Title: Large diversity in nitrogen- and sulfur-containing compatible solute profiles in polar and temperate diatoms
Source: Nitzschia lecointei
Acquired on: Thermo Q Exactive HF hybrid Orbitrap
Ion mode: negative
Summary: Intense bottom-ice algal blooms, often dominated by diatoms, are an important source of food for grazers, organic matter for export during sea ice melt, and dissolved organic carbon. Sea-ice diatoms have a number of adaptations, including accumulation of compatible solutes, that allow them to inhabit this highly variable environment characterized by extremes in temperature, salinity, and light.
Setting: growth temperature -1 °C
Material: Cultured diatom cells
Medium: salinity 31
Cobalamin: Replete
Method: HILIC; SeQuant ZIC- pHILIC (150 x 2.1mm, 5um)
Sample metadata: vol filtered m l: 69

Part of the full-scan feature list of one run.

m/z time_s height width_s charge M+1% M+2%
272.884 177 1.6e5 31 - - -
283.637 177 1.3e5 15 - - -
60.980 177 3.5e5 16 - - -
60.973 177 1.4e5 9 - - -
61.017 178 2.7e5 22 - - -
138.066 178 1.4e5 6 - - -
114.019 180 1.7e5 63 - - -
131.035 181 3.5e5 7 - - -
144.056 181 1.2e5 6 - - -
60.974 183 1.3e5 8 - - -
100.039 183 1.0e5 10 - - -
239.140 184 1.0e5 15 - - -
60.869 185 5.1e5 6 - - -
61.027 185 3.3e5 7 - - -
167.057 185 1.1e5 17 - - -
61.005 186 2.6e5 18 - - -
154.087 186 1.6e5 21 - - -
188.939 186 1.3e5 22 - - -
162.959 186 9.0e4 6 - - -
227.508 187 2.1e5 37 - - -
61.027 189 2.8e5 11 - - -
60.957 189 2.3e5 6 - - -
129.055 189 1.1e5 13 - - -
89.023 189 1.1e5 6 - - -
82.029 189 2.6e5 8 - - -
206.163 189 1.5e5 25 - - -
124.051 189 1.2e5 9 - - -
213.074 190 2.9e5 12 - - -
131.035 190 2.6e5 8 - - -
147.067 190 1.4e5 6 - - -
157.051 190 1.3e5 8 - - -
122.035 190 8.8e4 4 - - -
61.004 191 3.6e5 27 - - -
96.008 191 2.0e5 30 - - -
297.153 191 1.7e5 33 - - -
277.145 191 1.2e5 12 - - -
194.940 191 1.1e5 8 - - -
121.040 192 2.3e5 32 - - -
148.952 192 1.5e5 44 - - -
146.965 194 1.6e5 59 - - -
101.023 196 1.0e5 11 - - -
60.957 197 3.4e5 43 - - -
168.050 198 1.0e5 7 - - -
101.060 199 1.5e5 18 - - -
272.884 201 1.3e5 17 - - -
65.013 202 5.5e5 5 - - -
92.024 202 4.5e5 6 - - -
68.013 202 3.6e5 9 - - -
133.051 202 2.8e5 9 - - -
124.051 202 1.8e5 11 - - -
72.008 202 1.4e5 17 - - -
111.019 202 1.3e5 6 - - -
293.177 203 1.1e5 18 - - -
128.034 204 1.5e5 47 - - -
115.039 204 1.2e5 17 - - -
61.115 205 5.7e5 22 - - -
60.869 205 5.2e5 17 - - -
115.075 206 1.5e5 50 - - -
77.968 206 1.1e5 7 - - -
145.051 207 3.7e5 7 - - -
82.029 207 3.3e5 20 - - -
111.055 207 2.9e5 10 - - -
148.051 207 2.4e5 5 - - -
65.997 207 2.3e5 19 - - -
130.040 207 2.2e5 8 - - -
227.201 207 1.6e5 17 - - -
114.019 207 1.6e5 14 - - -
165.078 207 1.5e5 21 - - -
132.056 209 5.0e5 9 - - -
61.027 209 2.3e5 16 - - -
150.066 209 2.1e5 12 - - -
110.035 209 1.4e5 8 - - -
157.051 209 1.4e5 9 - - -
137.035 209 7.3e4 7 - - -
167.931 210 1.1e5 11 - - -
61.115 212 5.0e5 17 - - -
87.044 213 2.6e5 35 - - -
239.140 213 9.9e4 12 - - -
110.975 214 1.0e5 15 - - -
84.008 215 1.9e5 195 - - -
60.869 216 4.3e5 10 - - -
194.939 216 1.2e5 21 - - -
122.034 217 8.8e4 6 - - -
214.081 218 2.7e5 33 - - -
60.967 218 2.4e5 7 - - -
213.074 219 2.5e5 8 - - -
283.637 219 1.1e5 33 - - -
61.017 220 2.9e5 6 - - -
249.970 222 2.5e5 297 - - -
115.039 222 1.1e5 8 - - -
227.508 223 1.7e5 18 - - -
154.087 223 1.5e5 40 - - -
186.007 223 1.3e5 25 - - -
99.019 224 1.4e5 7 - - -
82.040 225 5.1e5 6 - - -
65.013 225 3.1e5 6 - - -
130.040 225 2.9e5 5 - - -
65.997 225 2.3e5 6 - - -
227.505 225 2.1e5 37 - - -
68.013 225 1.6e5 6 - - -
171.067 225 1.2e5 10 - - -
145.051 226 5.0e5 6 - - -
163.062 226 2.5e5 5 - - -
114.019 226 1.3e5 13 - - -
297.153 229 1.3e5 29 - - -
239.140 230 1.1e5 8 - - -
172.957 231 5.3e5 31 - - -
141.001 231 2.0e5 26 - - -
265.148 231 1.0e5 8 - - -
154.947 232 2.9e5 75 - - -
129.055 232 1.2e5 20 - - -
60.974 233 1.7e5 9 - - -
134.894 233 1.0e5 6 - - -
61.006 234 2.2e5 17 - - -
122.035 234 1.2e5 5 - - -
87.008 235 4.5e5 30 - - -
61.017 235 2.2e5 15 - - -
164.035 236 1.3e5 14 - - -
122.024 237 2.4e5 32 - - -
272.884 237 1.3e5 6 - - -
61.115 238 6.1e5 21 - - -
60.869 238 5.6e5 21 - - -
214.081 238 3.1e5 6 - - -
112.998 238 1.7e5 29 - - -
89.023 238 9.9e4 6 - - -
60.980 239 2.8e5 21 - - -
61.027 240 2.7e5 16 - - -
126.904 240 1.6e5 14 - - -
283.630 240 7.3e4 5 - - -
60.979 240 1.6e5 12 - - -
72.008 240 1.3e5 9 - - -
96.984 240 1.3e5 6 - - -
123.055 241 5.1e5 4 - - -
82.029 241 5.1e5 4 - - -
68.013 241 4.7e5 6 - - -
134.035 241 4.4e5 4 - - -
65.997 241 4.2e5 6 - - -
111.055 241 4.0e5 5 - - -
105.045 241 4.0e5 13 - - -
121.051 241 3.8e5 12 - - -
136.051 241 3.8e5 12 - - -
110.035 241 3.7e5 6 - - -
150.066 241 3.7e5 5 - - -
81.045 241 3.5e5 8 - - -
148.051 241 3.4e5 5 - - -
138.066 241 3.2e5 6 - - -
157.051 241 3.1e5 12 - - -
95.024 241 3.1e5 5 - - -
107.024 241 3.0e5 6 - - -
147.067 241 2.8e5 6 - - -
163.062 241 2.6e5 8 - - -
114.019 241 2.5e5 4 - - -
159.067 241 2.3e5 11 - - -
96.008 241 1.7e5 39 - - -
72.992 241 1.3e5 6 - - -
148.952 243 1.6e5 50 - - -
60.869 245 5.1e5 6 - - -
61.998 245 1.5e5 7 - - -
60.957 246 2.5e5 12 - - -
120.056 247 4.8e5 12 - - -
130.040 247 3.5e5 11 - - -
231.944 247 2.4e5 18 - - -
227.500 247 2.3e5 27 - - -
115.039 247 1.6e5 39 - - -
273.077 248 1.6e5 23 - - -
84.008 248 1.4e5 12 - - -
61.004 249 3.1e5 28 - - -
186.905 249 1.1e5 14 - - -
250.892 250 6.0e5 20 - - -
61.006 250 1.4e5 8 - - -
316.921 250 1.2e5 21 - - -
227.505 251 1.5e5 9 - - -
209.949 252 5.2e5 26 - - -
62.984 252 4.7e5 18 - - -
225.927 252 2.1e5 17 - - -
101.060 252 2.0e5 4 - - -
159.918 252 1.3e5 6 - - -
60.947 253 3.5e5 34 - - -
194.076 253 2.0e5 18 - - -
115.920 253 5.6e5 18 - - -
60.978 254 2.0e5 10 - - -
162.913 254 1.7e5 17 - - -
162.067 254 1.3e5 10 - - -
114.019 254 1.3e5 12 - - -
96.976 255 3.7e5 100 - - -
201.906 255 1.1e5 15 - - -
60.974 257 1.7e5 12 - - -
249.055 257 1.6e5 26 - - -
138.066 257 1.2e5 10 - - -
129.055 257 1.1e5 14 - - -
111.019 258 9.4e4 8 - - -
221.875 260 1.3e5 20 - - -
72.008 261 1.5e5 13 - - -
168.059 261 1.2e5 10 - - -
96.008 262 1.1e5 26 - - -
81.045 263 1.8e5 9 - - -
115.003 265 1.1e5 8 - - -
101.060 266 1.6e5 38 - - -
120.056 267 5.1e5 6 - - -
105.045 267 4.8e5 4 - - -
